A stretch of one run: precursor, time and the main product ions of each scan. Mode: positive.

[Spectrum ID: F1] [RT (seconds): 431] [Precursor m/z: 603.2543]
134.037 / 999, 178.997 / 720, 179.967 / 868, 180.007 / 917, 182.158 / 851
307.796 / 720, 458.163 / 704, 498.206 / 753, 557.315 / 671, 601.388 / 704

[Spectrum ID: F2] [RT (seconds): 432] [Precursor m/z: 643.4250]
121.019 / 999, 129.982 / 469, 130.076 / 612, 137.009 / 560, 171.024 / 632
283.266 / 530, 317.363 / 489, 391.300 / 693, 639.914 / 510, 641.425 / 642

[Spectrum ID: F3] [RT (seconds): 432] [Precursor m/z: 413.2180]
143.970 / 749, 199.150 / 590, 204.893 / 908, 212.938 / 885, 244.020 / 863
289.219 / 568, 305.332 / 681, 371.165 / 795, 395.362 / 999, 398.427 / 568

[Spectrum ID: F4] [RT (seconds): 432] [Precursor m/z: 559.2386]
133.979 / 934, 184.897 / 782, 226.947 / 847, 232.176 / 934, 269.862 / 868
298.915 / 977, 314.815 / 803, 353.164 / 782, 463.272 / 847, 515.424 / 999

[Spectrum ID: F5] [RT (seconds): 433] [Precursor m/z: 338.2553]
95.086 / 999, 129.131 / 213, 155.815 / 164, 165.099 / 279, 193.947 / 573
198.990 / 720

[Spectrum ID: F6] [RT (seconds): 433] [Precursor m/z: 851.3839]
216.836 / 571, 221.115 / 636, 226.939 / 545, 268.863 / 584, 291.186 / 545
368.769 / 545, 510.551 / 558, 676.981 / 739, 757.886 / 636, 807.999 / 999

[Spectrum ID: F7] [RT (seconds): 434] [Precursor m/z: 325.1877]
198.132 / 375, 214.148 / 999, 253.088 / 874

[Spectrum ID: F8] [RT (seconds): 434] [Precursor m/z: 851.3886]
158.966 / 628, 184.903 / 614, 224.949 / 557, 436.174 / 756, 551.994 / 628
556.812 / 585, 560.976 / 628, 780.544 / 985, 807.995 / 999, 848.393 / 685

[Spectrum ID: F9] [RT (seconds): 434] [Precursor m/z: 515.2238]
128.963 / 999, 158.962 / 772, 174.128 / 942, 185.889 / 622, 286.073 / 622
289.849 / 641, 357.844 / 622, 359.895 / 678, 407.058 / 547, 513.384 / 603

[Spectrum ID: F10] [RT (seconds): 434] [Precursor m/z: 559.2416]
106.008 / 881, 153.062 / 666, 184.891 / 862, 185.149 / 862, 226.963 / 745
282.878 / 862, 344.167 / 999, 357.151 / 627, 455.398 / 627, 556.859 / 803

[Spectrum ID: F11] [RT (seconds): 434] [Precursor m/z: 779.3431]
158.976 / 999, 184.897 / 703, 210.985 / 869, 235.091 / 721, 236.925 / 851
311.936 / 999, 320.861 / 685, 418.297 / 888, 421.155 / 703, 525.659 / 777

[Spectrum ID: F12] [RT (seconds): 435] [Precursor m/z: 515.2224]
116.055 / 999, 200.174 / 824, 224.881 / 946, 283.259 / 807, 323.251 / 789
363.779 / 771, 383.205 / 842, 451.248 / 771, 459.301 / 999, 513.400 / 789

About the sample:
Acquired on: maXis
Preparation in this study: Compounds diluted from 10 mM DMSO stock into methanol to 10 µM; Kinetex C18 column, 7 min water-acetonitrile gradient with 0.1% formic acid, Bruker maXis qTOF, positive ESI, data-dependent MS/MS.
Extract: methanol
Run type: standard
Method: Bruker maXis qTOF, C18, positive ESI, data-dependent MS/MS
Material: Cyclo(tryptophyltryptophyl)
Title: Pretwick Phytochemical Library (NIH)
